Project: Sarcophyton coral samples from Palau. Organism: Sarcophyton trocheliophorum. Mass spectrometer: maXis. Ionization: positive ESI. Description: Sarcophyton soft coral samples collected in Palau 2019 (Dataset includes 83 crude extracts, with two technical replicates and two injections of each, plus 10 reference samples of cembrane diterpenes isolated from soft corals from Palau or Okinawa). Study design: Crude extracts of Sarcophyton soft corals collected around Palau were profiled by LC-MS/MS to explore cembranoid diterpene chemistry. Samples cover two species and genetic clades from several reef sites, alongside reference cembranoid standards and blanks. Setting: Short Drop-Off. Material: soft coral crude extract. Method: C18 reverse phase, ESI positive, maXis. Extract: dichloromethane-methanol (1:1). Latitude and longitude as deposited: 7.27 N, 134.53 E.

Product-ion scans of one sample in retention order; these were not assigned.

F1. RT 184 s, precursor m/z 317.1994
- 105.039   94
- 119.056   87
- 131.058   80
- 133.074   98
- 145.075   100
- 157.077   82
- 159.093   86
- 161.073   100
- 171.093   77
- 175.089   79

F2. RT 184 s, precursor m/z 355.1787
- 131.058   10
- 133.072   15
- 143.058   7
- 159.059   8
- 169.078   7
- 177.063   9
- 285.046   7
- 339.184   7
- 353.162   32
- 355.179   100

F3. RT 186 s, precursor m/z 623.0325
- 393.963   21
- 413.971   13
- 415.965   11
- 455.981   17
- 475.989   21
- 477.986   33
- 540.004   83
- 541.006   10
- 558.015   31
- 623.032   100

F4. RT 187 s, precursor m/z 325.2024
- 93.039   8
- 119.057   5
- 121.072   10
- 132.900   6
- 137.068   10
- 161.107   4
- 175.090   6
- 197.116   7
- 323.188   19
- 325.203   100

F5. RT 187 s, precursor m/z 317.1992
- 105.039   77
- 107.055   71
- 119.057   84
- 131.058   65
- 133.074   72
- 145.075   83
- 157.077   76
- 159.093   59
- 161.072   70
- 175.090   100

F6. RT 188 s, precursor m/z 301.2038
- 105.039   79
- 107.055   74
- 119.057   77
- 121.072   66
- 133.074   79
- 143.059   65
- 145.075   100
- 157.077   64
- 159.093   95
- 175.089   63

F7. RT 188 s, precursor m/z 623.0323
- 331.943   10
- 393.963   16
- 413.968   10
- 415.965   12
- 455.982   15
- 475.989   19
- 477.985   33
- 540.004   92
- 558.014   28
- 623.031   100

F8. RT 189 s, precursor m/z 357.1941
- 105.039   5
- 119.056   5
- 121.073   5
- 145.078   6
- 157.075   6
- 159.093   8
- 183.095   5
- 339.185   5
- 355.176   21
- 357.194   100

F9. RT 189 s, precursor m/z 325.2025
- 99.049   6
- 105.041   7
- 112.961   5
- 119.056   9
- 135.090   5
- 143.059   5
- 149.071   7
- 156.068   5
- 323.186   6
- 325.202   100

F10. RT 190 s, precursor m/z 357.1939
- 105.039   7
- 129.039   3
- 131.059   4
- 133.074   4
- 143.058   3
- 145.074   6
- 313.163   8
- 339.180   3
- 355.178   16
- 357.193   100

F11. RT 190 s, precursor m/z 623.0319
- 393.964   17
- 413.970   11
- 415.965   10
- 455.982   15
- 475.990   20
- 477.985   32
- 540.003   82
- 541.008   9
- 558.014   27
- 623.032   100

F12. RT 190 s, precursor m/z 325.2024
- 93.037   9
- 119.057   5
- 121.072   7
- 133.073   10
- 145.079   5
- 147.090   6
- 171.091   6
- 175.088   8
- 323.186   7
- 325.202   100

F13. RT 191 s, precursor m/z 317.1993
- 105.039   33
- 107.055   34
- 119.057   43
- 133.074   38
- 145.075   49
- 157.077   33
- 159.093   33
- 161.072   64
- 175.089   100
- 189.106   35

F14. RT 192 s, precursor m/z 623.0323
- 393.963   17
- 413.970   11
- 415.965   12
- 455.982   13
- 475.989   17
- 477.986   34
- 540.003   79
- 541.007   9
- 558.015   28
- 623.031   100

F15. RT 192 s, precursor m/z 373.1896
- 147.091   2
- 157.077   2
- 163.051   2
- 197.114   2
- 341.163   2
- 343.180   5
- 353.160   3
- 355.177   13
- 371.173   42
- 373.190   100

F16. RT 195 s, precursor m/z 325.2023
- 105.041   6
- 107.057   7
- 119.055   13
- 133.074   8
- 137.029   6
- 145.076   7
- 157.078   7
- 219.155   6
- 323.188   14
- 325.203   100

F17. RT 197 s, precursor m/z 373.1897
- 107.055   4
- 133.075   4
- 145.074   4
- 161.074   4
- 297.131   3
- 333.128   3
- 355.177   8
- 357.158   9
- 371.174   23
- 373.190   100

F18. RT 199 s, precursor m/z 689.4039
- 355.178   74
- 356.182   16
- 357.194   100
- 358.197   21
- 359.204   4

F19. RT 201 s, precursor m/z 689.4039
- 355.178   33
- 356.182   7
- 357.194   100
- 358.197   22
- 359.204   4

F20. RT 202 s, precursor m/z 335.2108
- 93.037   76
- 105.039   100
- 119.057   82
- 131.057   70
- 133.074   95
- 135.054   72
- 145.075   86
- 157.077   91
- 159.093   70
- 161.072   71

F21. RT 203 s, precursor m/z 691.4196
- 355.178   11
- 356.182   3
- 357.194   100
- 358.197   22
- 359.208   8

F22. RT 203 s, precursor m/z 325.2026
- 93.036   12
- 95.051   7
- 96.964   8
- 121.074   17
- 131.060   12
- 133.074   12
- 144.057   9
- 145.077   9
- 323.188   18
- 325.202   100

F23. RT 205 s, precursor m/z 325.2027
- 91.023   8
- 95.054   6
- 107.054   10
- 135.086   9
- 157.078   13
- 159.091   9
- 173.109   9
- 219.041   7
- 323.188   7
- 325.204   100

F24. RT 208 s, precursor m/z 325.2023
- 95.054   6
- 117.041   7
- 121.072   10
- 132.061   8
- 163.050   7
- 173.109   9
- 186.116   7
- 207.102   8
- 323.184   15
- 325.202   100

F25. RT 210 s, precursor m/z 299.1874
- 105.039   100
- 119.057   98
- 143.060   82
- 145.077   81
- 147.055   72
- 157.077   97
- 159.057   98
- 159.092   69
- 171.094   78
- 239.127   87

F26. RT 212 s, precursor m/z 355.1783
- 93.037   1
- 105.039   1
- 129.042   1
- 131.056   1
- 133.073   1
- 143.059   1
- 145.075   1
- 327.151   2
- 339.182   2
- 355.178   100

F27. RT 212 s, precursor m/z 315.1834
- 105.039   100
- 107.055   76
- 131.058   67
- 133.074   81
- 143.060   74
- 145.076   87
- 157.077   86
- 163.052   85
- 171.094   89
- 177.069   75

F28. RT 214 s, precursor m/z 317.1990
- 105.039   90
- 107.055   67
- 119.057   100
- 131.058   65
- 133.074   81
- 145.075   83
- 157.077   75
- 161.072   72
- 165.068   78
- 171.094   77

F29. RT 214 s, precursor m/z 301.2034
- 93.037   73
- 105.039   79
- 107.056   100
- 119.056   81
- 131.058   77
- 133.074   84
- 145.075   92
- 149.072   64
- 159.093   85
- 175.089   82

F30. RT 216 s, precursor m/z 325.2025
- 105.040   13
- 121.074   10
- 131.058   10
- 133.074   9
- 145.075   8
- 157.075   11
- 183.098   9
- 273.085   10
- 323.187   18
- 325.202   100

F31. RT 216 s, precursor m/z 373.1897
- 93.040   10
- 121.073   10
- 133.074   14
- 147.056   12
- 227.088   18
- 241.104   33
- 353.159   10
- 355.178   21
- 371.175   49
- 373.190   100

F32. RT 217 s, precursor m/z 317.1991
- 105.039   88
- 119.056   98
- 131.058   80
- 133.074   93
- 143.060   66
- 145.075   100
- 149.071   74
- 157.075   74
- 159.093   89
- 161.072   84

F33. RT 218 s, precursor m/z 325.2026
- 81.036   7
- 93.038   15
- 111.014   6
- 119.054   6
- 123.051   7
- 131.058   15
- 144.059   6
- 159.093   9
- 323.184   12
- 325.203   100

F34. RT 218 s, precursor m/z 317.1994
- 105.039   99
- 107.055   82
- 119.057   83
- 131.058   90
- 133.074   96
- 143.059   78
- 145.075   100
- 157.077   85
- 161.072   85
- 175.089   84

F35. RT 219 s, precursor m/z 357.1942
- 105.039   4
- 107.054   4
- 119.056   5
- 143.060   3
- 227.085   3
- 241.105   3
- 325.169   5
- 339.179   3
- 355.178   41
- 357.194   100

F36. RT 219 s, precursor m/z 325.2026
- 97.032   9
- 133.038   10
- 133.075   17
- 145.076   12
- 157.076   11
- 163.090   9
- 193.080   8
- 209.112   13
- 323.191   8
- 325.202   100

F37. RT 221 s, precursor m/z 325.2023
- 95.053   11
- 97.032   9
- 145.074   9
- 157.076   9
- 163.050   10
- 165.067   14
- 169.076   8
- 203.086   9
- 323.187   11
- 325.200   100

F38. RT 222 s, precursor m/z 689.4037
- 311.149   9
- 341.199   8
- 353.161   13
- 354.166   5
- 355.178   68
- 356.182   16
- 357.194   100
- 358.197   20
- 359.207   10
- 373.189   13

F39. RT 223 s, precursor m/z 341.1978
- 105.039   8
- 107.056   7
- 131.058   7
- 133.073   4
- 159.093   6
- 169.080   4
- 173.113   6
- 179.060   5
- 339.181   21
- 341.197   100

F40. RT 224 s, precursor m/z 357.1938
- 145.075   6
- 163.051   6
- 169.076   5
- 173.111   5
- 187.093   4
- 209.116   4
- 311.153   5
- 314.199   6
- 355.178   85
- 357.193   100

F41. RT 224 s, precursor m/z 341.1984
- 81.037   6
- 93.037   7
- 97.032   6
- 121.072   8
- 133.071   7
- 145.074   6
- 157.077   7
- 159.089   6
- 339.183   29
- 341.199   100

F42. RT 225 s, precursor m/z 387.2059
- 124.993   28
- 285.168   100
- 286.173   13
- 387.205   89

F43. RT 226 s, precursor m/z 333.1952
- 107.055   69
- 119.057   79
- 131.058   64
- 133.074   80
- 145.075   75
- 163.051   100
- 171.094   75
- 175.053   68
- 177.068   87
- 199.091   55

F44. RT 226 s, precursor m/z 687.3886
- 325.130   11
- 339.181   6
- 341.198   16
- 343.214   8
- 355.178   100
- 356.182   21
- 357.194   30
- 359.208   7
- 371.174   18
- 387.205   18

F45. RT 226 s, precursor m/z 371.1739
- 188.023   9
- 227.087   3
- 311.149   7
- 325.129   100
- 326.133   16
- 339.146   22
- 340.150   4
- 371.176   3

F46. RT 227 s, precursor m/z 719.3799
- 188.023   5
- 311.150   9
- 325.130   49
- 326.133   10
- 339.146   8
- 353.162   9
- 371.174   100
- 372.177   24
- 373.185   7
- 387.207   5

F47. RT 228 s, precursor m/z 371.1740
- 188.023   10
- 203.124   3
- 227.087   3
- 311.150   8
- 325.130   100
- 326.134   15
- 339.145   25
- 340.149   3
- 371.173   3

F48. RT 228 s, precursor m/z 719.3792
- 311.149   8
- 325.130   52
- 326.133   10
- 339.146   9
- 353.163   12
- 355.178   10
- 371.174   100
- 372.177   24
- 373.188   18
- 387.206   11

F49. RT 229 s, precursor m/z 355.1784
- 105.040   4
- 119.056   6
- 133.074   8
- 143.061   7
- 145.076   4
- 159.093   5
- 177.068   6
- 197.111   5
- 353.163   4
- 355.178   100

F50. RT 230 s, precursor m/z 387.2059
- 124.993   29
- 285.168   98
- 286.172   13
- 385.189   5
- 385.224   3
- 387.205   100

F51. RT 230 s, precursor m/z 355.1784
- 105.039   8
- 107.057   5
- 119.056   7
- 143.059   4
- 145.075   6
- 147.053   4
- 157.075   5
- 163.113   13
- 353.160   4
- 355.178   100

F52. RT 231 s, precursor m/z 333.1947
- 105.039   40
- 107.055   38
- 119.057   39
- 121.072   38
- 133.075   46
- 135.053   40
- 145.075   45
- 157.077   37
- 159.093   48
- 177.068   100

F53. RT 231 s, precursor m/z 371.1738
- 188.023   9
- 227.087   4
- 311.150   10
- 325.130   100
- 326.133   16
- 339.146   19
- 353.161   8
- 371.173   6

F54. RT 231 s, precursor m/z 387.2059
- 124.992   20
- 188.024   16
- 208.151   16
- 227.085   6
- 285.168   69
- 286.170   8
- 325.126   12
- 330.195   7
- 358.194   7
- 387.206   100

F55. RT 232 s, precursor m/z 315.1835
- 105.039   24
- 107.055   26
- 131.058   27
- 135.054   23
- 143.059   22
- 157.077   29
- 163.052   100
- 171.094   28
- 175.053   24
- 177.069   39

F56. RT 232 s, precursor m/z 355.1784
- 107.053   15
- 129.044   15
- 131.058   12
- 145.075   14
- 157.077   14
- 159.092   14
- 163.053   20
- 177.070   15
- 314.201   13
- 355.179   100

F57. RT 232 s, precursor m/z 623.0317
- 331.943   11
- 393.963   16
- 413.970   10
- 415.965   11
- 455.983   15
- 475.990   19
- 477.985   31
- 540.004   80
- 558.014   25
- 623.032   100

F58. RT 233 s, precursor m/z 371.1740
- 188.023   10
- 227.086   3
- 311.150   9
- 325.129   100
- 326.133   14
- 339.147   18
- 353.162   6

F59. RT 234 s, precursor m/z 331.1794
- 105.039   24
- 107.055   19
- 121.073   18
- 131.057   19
- 133.074   29
- 145.076   25
- 157.077   20
- 161.071   18
- 171.094   18
- 177.068   100

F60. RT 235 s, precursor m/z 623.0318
- 393.963   15
- 413.970   10
- 415.966   12
- 455.982   14
- 475.988   16
- 477.985   33
- 540.004   84
- 541.007   10
- 558.015   24
- 623.032   100

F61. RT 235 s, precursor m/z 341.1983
- 79.020   4
- 105.038   6
- 131.056   4
- 145.077   5
- 149.071   4
- 155.063   4
- 157.077   4
- 339.143   4
- 339.187   15
- 341.198   100

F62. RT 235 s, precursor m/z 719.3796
- 325.130   45
- 341.199   36
- 343.213   32
- 353.163   24
- 355.177   58
- 357.192   36
- 371.173   100
- 373.190   45
- 387.204   55
- 399.205   39

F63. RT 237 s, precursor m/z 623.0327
- 331.942   9
- 393.963   15
- 413.969   10
- 415.965   10
- 455.983   15
- 475.991   17
- 477.985   31
- 540.003   82
- 558.014   24
- 623.032   100

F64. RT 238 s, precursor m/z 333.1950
- 105.040   67
- 107.056   62
- 119.057   78
- 131.058   53
- 133.074   61
- 135.054   51
- 157.077   53
- 163.051   100
- 171.094   56
- 175.052   59

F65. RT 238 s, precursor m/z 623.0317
- 393.962   16
- 413.971   11
- 415.966   11
- 455.982   16
- 475.989   18
- 477.985   31
- 540.004   88
- 541.006   10
- 558.014   28
- 623.032   100

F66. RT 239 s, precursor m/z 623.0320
- 331.943   11
- 393.962   20
- 413.970   12
- 455.982   19
- 475.990   19
- 477.985   35
- 540.004   93
- 541.006   12
- 558.015   33
- 623.031   100

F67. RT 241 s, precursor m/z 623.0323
- 393.963   19
- 413.969   10
- 415.965   10
- 455.982   14
- 475.988   17
- 477.984   27
- 540.004   75
- 541.005   9
- 558.015   26
- 623.032   100

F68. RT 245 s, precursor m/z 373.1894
- 131.058   40
- 143.059   33
- 145.076   29
- 171.096   30
- 197.112   26
- 209.110   35
- 302.175   34
- 339.146   41
- 371.176   51
- 373.190   100

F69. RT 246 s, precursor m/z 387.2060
- 124.992   20
- 285.169   48
- 286.173   6
- 327.181   1
- 355.177   4
- 385.193   3
- 385.224   3
- 387.206   100

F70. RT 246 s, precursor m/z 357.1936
- 105.039   22
- 107.054   11
- 119.056   8
- 133.074   7
- 135.054   10
- 157.077   8
- 209.115   9
- 297.180   8
- 355.180   81
- 357.193   100

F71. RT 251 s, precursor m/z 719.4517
- 341.199   48
- 342.202   29
- 343.214   18
- 355.178   26
- 357.193   20
- 371.210   100
- 372.213   19
- 373.192   23
- 385.189   13
- 387.242   12

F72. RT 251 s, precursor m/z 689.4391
- 327.219   15
- 339.182   12
- 341.198   100
- 342.202   24
- 343.214   13
- 355.178   28
- 357.194   36
- 371.210   48
- 373.189   18
- 387.243   17

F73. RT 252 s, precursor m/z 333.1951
- 105.039   72
- 107.055   84
- 119.057   89
- 131.058   77
- 133.075   89
- 145.075   84
- 157.077   100
- 159.093   69
- 171.094   67
- 173.109   67

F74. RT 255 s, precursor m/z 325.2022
- 93.037   16
- 129.043   9
- 131.061   16
- 133.075   8
- 143.061   13
- 147.092   9
- 173.073   8
- 195.096   9
- 323.184   12
- 325.202   100

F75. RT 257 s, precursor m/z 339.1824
- 81.035   14
- 105.040   20
- 119.060   15
- 133.074   23
- 135.089   16
- 145.076   13
- 149.072   17
- 157.076   13
- 159.091   13
- 339.181   100

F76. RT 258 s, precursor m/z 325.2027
- 81.035   10
- 93.035   14
- 105.039   12
- 137.067   11
- 145.074   11
- 157.077   14
- 169.081   12
- 171.095   12
- 323.185   10
- 325.202   100

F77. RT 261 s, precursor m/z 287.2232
- 105.039   90
- 119.056   99
- 121.072   55
- 133.075   53
- 145.075   100
- 147.091   52
- 157.077   54
- 159.093   93
- 161.109   52
- 173.110   53

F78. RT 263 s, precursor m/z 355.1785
- 105.040   4
- 107.018   3
- 119.056   6
- 130.975   5
- 143.059   4
- 163.053   3
- 325.163   4
- 339.179   6
- 353.159   5
- 355.179   100

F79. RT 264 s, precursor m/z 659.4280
- 325.203   6
- 339.183   42
- 340.186   28
- 341.198   100
- 342.202   20
- 343.181   3
- 343.214   14
- 345.228   6
- 355.179   7
- 357.194   5

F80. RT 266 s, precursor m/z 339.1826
- 93.039   4
- 105.037   5
- 119.056   5
- 121.074   5
- 131.059   4
- 133.072   5
- 169.078   4
- 171.094   4
- 175.091   3
- 339.182   100

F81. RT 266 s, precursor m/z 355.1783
- 105.039   2
- 119.057   2
- 133.073   2
- 140.999   2
- 145.073   3
- 185.110   2
- 311.155   2
- 327.177   2
- 353.164   2
- 355.178   100

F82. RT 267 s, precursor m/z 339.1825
- 93.038   9
- 105.039   11
- 117.040   9
- 131.058   8
- 133.074   9
- 149.071   8
- 157.075   13
- 159.093   11
- 211.130   9
- 339.184   100

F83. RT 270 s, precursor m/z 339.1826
- 93.037   5
- 105.039   3
- 107.055   4
- 119.057   3
- 143.060   3
- 145.074   4
- 147.091   5
- 281.176   4
- 330.168   3
- 339.182   100

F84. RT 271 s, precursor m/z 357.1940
- 119.057   46
- 121.073   38
- 135.055   41
- 145.076   51
- 281.176   41
- 316.213   55
- 329.168   42
- 355.150   85
- 355.176   89
- 357.195   100

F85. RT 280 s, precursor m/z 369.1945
- 93.038   3
- 121.071   3
- 131.057   3
- 133.073   4
- 143.057   3
- 147.054   3
- 149.071   2
- 159.092   3
- 367.172   3
- 369.194   100

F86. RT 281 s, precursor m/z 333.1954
- 119.058   7
- 137.069   13
- 149.071   17
- 165.068   100
- 166.072   9
- 177.069   11
- 189.069   13
- 191.085   9
- 203.087   35
- 205.102   8

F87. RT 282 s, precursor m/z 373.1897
- 105.038   2
- 119.057   2
- 133.075   2
- 143.059   2
- 145.075   3
- 161.071   2
- 161.107   2
- 177.068   2
- 371.211   30
- 373.190   100

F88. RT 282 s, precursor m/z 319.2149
- 105.039   75
- 107.055   76
- 119.057   88
- 133.074   88
- 143.059   100
- 145.075   100
- 147.092   72
- 157.077   73
- 159.092   86
- 171.094   76

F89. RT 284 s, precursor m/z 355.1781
- 93.038   4
- 95.053   4
- 131.057   3
- 145.074   5
- 149.035   3
- 149.073   3
- 159.094   5
- 161.071   3
- 185.112   3
- 355.177   100

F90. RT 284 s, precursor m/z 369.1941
- 93.037   1
- 105.039   1
- 107.053   1
- 121.073   1
- 133.074   1
- 135.089   1
- 337.166   1
- 339.153   1
- 341.161   1
- 369.195   100

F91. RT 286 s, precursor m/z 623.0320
- 393.962   17
- 413.968   10
- 415.966   10
- 455.982   18
- 475.989   19
- 477.987   34
- 540.003   88
- 541.007   10
- 558.015   28
- 623.031   100

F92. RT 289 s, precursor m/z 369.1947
- 105.040   1
- 121.072   2
- 135.054   2
- 143.061   1
- 145.075   2
- 151.088   2
- 167.048   2
- 169.073   2
- 337.167   2
- 369.194   100

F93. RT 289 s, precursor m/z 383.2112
- 107.055   13
- 119.056   12
- 145.076   13
- 325.203   18
- 339.183   55
- 340.186   100
- 341.194   18
- 357.195   16
- 358.196   14
- 383.212   27

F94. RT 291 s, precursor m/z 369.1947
- 119.057   1
- 131.058   1
- 133.073   1
- 145.077   1
- 147.093   1
- 161.069   1
- 327.217   1
- 337.165   1
- 338.170   1
- 369.195   100

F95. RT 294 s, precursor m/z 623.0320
- 393.963   17
- 413.968   9
- 415.966   11
- 455.982   14
- 475.989   17
- 477.985   32
- 540.004   80
- 541.006   9
- 558.016   25
- 623.032   100

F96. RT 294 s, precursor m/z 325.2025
- 143.062   7
- 145.078   9
- 154.918   6
- 161.070   6
- 169.080   7
- 171.093   11
- 173.110   7
- 231.118   7
- 323.180   11
- 325.203   100

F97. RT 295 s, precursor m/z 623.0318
- 393.964   19
- 413.971   11
- 415.966   13
- 455.981   16
- 475.989   19
- 477.985   32
- 540.003   83
- 541.004   10
- 558.015   27
- 623.032   100

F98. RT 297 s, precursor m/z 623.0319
- 331.943   10
- 393.964   15
- 413.971   11
- 455.982   18
- 475.989   19
- 477.985   34
- 540.003   90
- 541.008   10
- 558.015   26
- 623.032   100

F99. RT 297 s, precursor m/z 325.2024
- 81.035   12
- 95.053   5
- 105.038   7
- 119.056   7
- 131.058   5
- 145.075   8
- 201.109   6
- 223.131   6
- 323.187   10
- 325.204   100

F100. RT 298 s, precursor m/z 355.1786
- 95.054   2
- 105.040   3
- 121.071   1
- 131.058   2
- 133.073   2
- 145.078   2
- 157.076   2
- 292.249   2
- 353.201   2
- 355.178   100

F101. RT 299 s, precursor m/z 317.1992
- 95.053   56
- 105.039   98
- 107.055   53
- 119.057   100
- 133.074   69
- 143.060   67
- 145.075   75
- 157.077   76
- 159.093   65
- 161.072   66

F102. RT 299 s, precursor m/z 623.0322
- 393.963   17
- 413.968   10
- 415.967   11
- 455.981   16
- 475.988   18
- 477.984   31
- 540.005   82
- 541.006   9
- 558.015   26
- 623.032   100

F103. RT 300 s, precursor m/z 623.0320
- 393.963   18
- 413.970   11
- 415.964   12
- 455.981   16
- 475.988   18
- 477.985   30
- 540.003   79
- 541.007   10
- 558.015   23
- 623.032   100

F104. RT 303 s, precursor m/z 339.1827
- 105.041   5
- 119.061   4
- 131.056   3
- 147.089   4
- 157.077   3
- 159.094   5
- 175.088   3
- 292.247   3
- 337.168   4
- 339.182   100

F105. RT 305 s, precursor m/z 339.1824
- 91.023   4
- 93.037   4
- 105.039   5
- 107.055   4
- 109.036   5
- 131.057   4
- 145.073   4
- 149.072   3
- 337.166   15
- 339.182   100

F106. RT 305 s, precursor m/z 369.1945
- 91.020   4
- 93.038   4
- 105.039   5
- 109.070   5
- 130.972   4
- 145.073   4
- 149.071   5
- 159.093   4
- 173.112   6
- 369.194   100

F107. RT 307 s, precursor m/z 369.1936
- 105.039   6
- 107.055   5
- 123.088   5
- 133.076   5
- 199.128   5
- 231.067   5
- 253.188   6
- 311.186   7
- 327.221   5
- 369.193   100

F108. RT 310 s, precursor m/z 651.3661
- 299.190   4
- 333.161   5
- 337.166   100
- 338.171   20
- 339.181   26
- 340.187   4
- 341.197   40
- 342.201   8
- 355.179   6
- 543.202   5

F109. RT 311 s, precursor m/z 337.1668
- 95.053   18
- 105.041   13
- 119.056   22
- 121.074   17
- 133.071   25
- 135.055   14
- 147.057   25
- 147.092   18
- 163.086   15
- 337.165   100

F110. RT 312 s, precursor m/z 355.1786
- 93.038   4
- 105.039   8
- 133.076   6
- 143.061   5
- 157.076   6
- 171.094   5
- 298.138   6
- 337.313   5
- 339.155   7
- 355.178   100

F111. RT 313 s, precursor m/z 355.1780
- 105.038   6
- 119.059   8
- 131.059   6
- 133.075   6
- 135.054   5
- 145.077   6
- 157.078   8
- 159.091   6
- 339.151   8
- 355.178   100

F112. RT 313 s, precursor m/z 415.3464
- 70.029   20
- 115.057   100
- 116.042   43
- 133.072   17
- 141.040   9
- 361.312   9
- 379.324   9
- 380.310   12
- 398.320   9
- 413.224   9

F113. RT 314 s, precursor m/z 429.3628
- 84.047   36
- 116.042   30
- 129.074   100
- 130.059   53
- 147.087   38
- 155.056   9
- 380.306   9
- 393.338   10
- 411.351   17
- 429.364   70

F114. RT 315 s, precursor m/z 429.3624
- 84.047   18
- 116.041   39
- 129.075   100
- 130.059   15
- 147.088   25
- 155.056   10
- 380.309   9
- 393.337   9
- 411.352   13
- 429.361   53

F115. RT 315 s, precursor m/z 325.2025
- 131.057   16
- 135.091   18
- 143.057   20
- 152.039   22
- 173.111   19
- 175.124   16
- 233.022   24
- 251.034   25
- 323.183   24
- 325.204   100

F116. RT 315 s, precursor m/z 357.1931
- 95.017   32
- 121.073   34
- 131.059   19
- 133.075   27
- 145.076   25
- 159.093   22
- 339.150   37
- 355.180   64
- 355.213   33
- 357.193   100

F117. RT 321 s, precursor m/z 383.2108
- 91.021   3
- 107.055   3
- 133.075   4
- 157.077   3
- 159.057   2
- 159.091   3
- 183.095   3
- 323.187   3
- 381.233   3
- 383.210   100

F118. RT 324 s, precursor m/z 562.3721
- 104.076   63
- 105.079   4
- 132.075   21
- 562.372   100
